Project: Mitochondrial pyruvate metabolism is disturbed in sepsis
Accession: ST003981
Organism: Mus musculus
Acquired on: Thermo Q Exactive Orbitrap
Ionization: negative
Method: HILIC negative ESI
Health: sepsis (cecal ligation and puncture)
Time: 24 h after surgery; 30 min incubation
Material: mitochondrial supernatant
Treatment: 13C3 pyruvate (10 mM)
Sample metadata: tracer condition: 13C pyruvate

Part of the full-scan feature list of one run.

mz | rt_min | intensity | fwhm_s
433.306 | 29.91 | 1.9e6 | 14
227.212 | 29.91 | 7.7e5 | 16
335.269 | 29.91 | 3.3e5 | 35
401.129 | 29.92 | 1.5e6 | 150
297.253 | 29.92 | 7.3e5 | 16
475.167 | 29.92 | 3.4e5 | 128
426.321 | 29.93 | 3.1e5 | 20
461.151 | 29.94 | 2.7e6 | 139
485.359 | 29.94 | 1.5e6 | 13
347.268 | 29.94 | 5.3e5 | 16
437.337 | 29.94 | 3.8e5 | 22
475.354 | 29.94 | 3.7e5 | 78
296.222 | 29.95 | 2.7e6 | 14
397.306 | 29.95 | 1.9e6 | 18
415.259 | 29.95 | 5.1e5 | 14
361.247 | 29.96 | 5.2e5 | 14
511.375 | 29.96 | 3.4e5 | 26
337.204 | 29.97 | 5.3e6 | 11
467.348 | 29.97 | 1.8e6 | 17
297.225 | 29.99 | 4.9e5 | 15
551.462 | 29.99 | 3.8e5 | 12
391.331 | 29.99 | 3.2e5 | 13
299.258 | 30.00 | 1.2e6 | 16
407.326 | 30.00 | 1.0e6 | 31
225.185 | 30.00 | 4.9e5 | 18
271.227 | 30.01 | 2.8e6 | 15
398.309 | 30.01 | 5.0e5 | 16
402.285 | 30.01 | 4.8e5 | 28
213.074 | 30.02 | 4.0e5 | 9
403.295 | 30.02 | 3.8e5 | 69
550.459 | 30.03 | 1.0e6 | 13
483.343 | 30.05 | 1.1e6 | 52
334.285 | 30.06 | 4.3e5 | 20
320.258 | 30.06 | 3.8e5 | 12
380.279 | 30.07 | 6.3e6 | 13
342.263 | 30.07 | 1.2e6 | 13
213.186 | 30.07 | 1.0e6 | 25
531.317 | 30.07 | 4.0e5 | 13
269.186 | 30.08 | 5.0e5 | 14
332.269 | 30.08 | 3.4e5 | 150
376.269 | 30.09 | 1.8e6 | 17
505.301 | 30.09 | 8.8e5 | 11
326.268 | 30.09 | 4.3e5 | 18
435.322 | 30.09 | 3.3e5 | 33
356.234 | 30.09 | 3.1e5 | 9
424.305 | 30.10 | 5.1e5 | 18
512.443 | 30.10 | 4.9e5 | 22
399.358 | 30.10 | 3.3e5 | 34
470.396 | 30.10 | 3.2e5 | 17
385.342 | 30.11 | 5.5e5 | 22
449.337 | 30.12 | 4.2e5 | 20
299.232 | 30.13 | 3.4e6 | 13
369.274 | 30.13 | 2.9e6 | 15
429.296 | 30.13 | 1.3e6 | 14
377.271 | 30.13 | 7.8e5 | 40
395.327 | 30.13 | 3.3e5 | 17
381.230 | 30.14 | 3.7e6 | 10
368.279 | 30.14 | 1.1e6 | 28
339.198 | 30.14 | 5.3e6 | 13
459.343 | 30.14 | 3.2e5 | 18
486.427 | 30.14 | 3.2e5 | 16
425.345 | 30.15 | 3.0e5 | 17
370.277 | 30.16 | 6.0e5 | 14
653.301 | 30.16 | 4.3e5 | 11
351.252 | 30.17 | 1.2e6 | 14
212.070 | 30.17 | 5.1e5 | 6
405.286 | 30.18 | 1.1e6 | 12
212.080 | 30.18 | 3.6e5 | 8
405.310 | 30.19 | 5.7e5 | 16
376.261 | 30.20 | 1.2e6 | 11
393.310 | 30.21 | 1.7e6 | 15
212.070 | 30.21 | 5.3e5 | 19
493.328 | 30.21 | 3.9e5 | 18
386.289 | 30.22 | 1.4e6 | 15
424.353 | 30.22 | 4.4e5 | 15
407.300 | 30.22 | 3.5e5 | 90
197.154 | 30.23 | 1.8e6 | 14
142.124 | 30.24 | 4.0e6 | 15
425.256 | 30.25 | 2.2e6 | 11
319.226 | 30.25 | 1.2e6 | 16
394.314 | 30.25 | 3.9e5 | 16
470.367 | 30.25 | 3.5e5 | 41
290.175 | 30.25 | 3.1e5 | 12
442.291 | 30.25 | 3.1e5 | 10
430.364 | 30.26 | 2.5e6 | 17
370.342 | 30.26 | 7.2e5 | 17
212.070 | 30.26 | 4.6e5 | 6
345.192 | 30.27 | 6.1e5 | 14
478.328 | 30.27 | 5.8e5 | 13
341.279 | 30.27 | 5.3e5 | 42
356.270 | 30.27 | 3.1e5 | 12
406.295 | 30.28 | 4.1e5 | 15
212.080 | 30.28 | 3.5e5 | 5
214.079 | 30.29 | 3.3e5 | 292
431.367 | 30.30 | 6.2e5 | 15
487.353 | 30.30 | 5.7e5 | 21
418.306 | 30.30 | 5.2e5 | 12
114.092 | 30.31 | 1.8e6 | 21
469.283 | 30.31 | 1.2e6 | 11
384.252 | 30.31 | 3.4e5 | 13
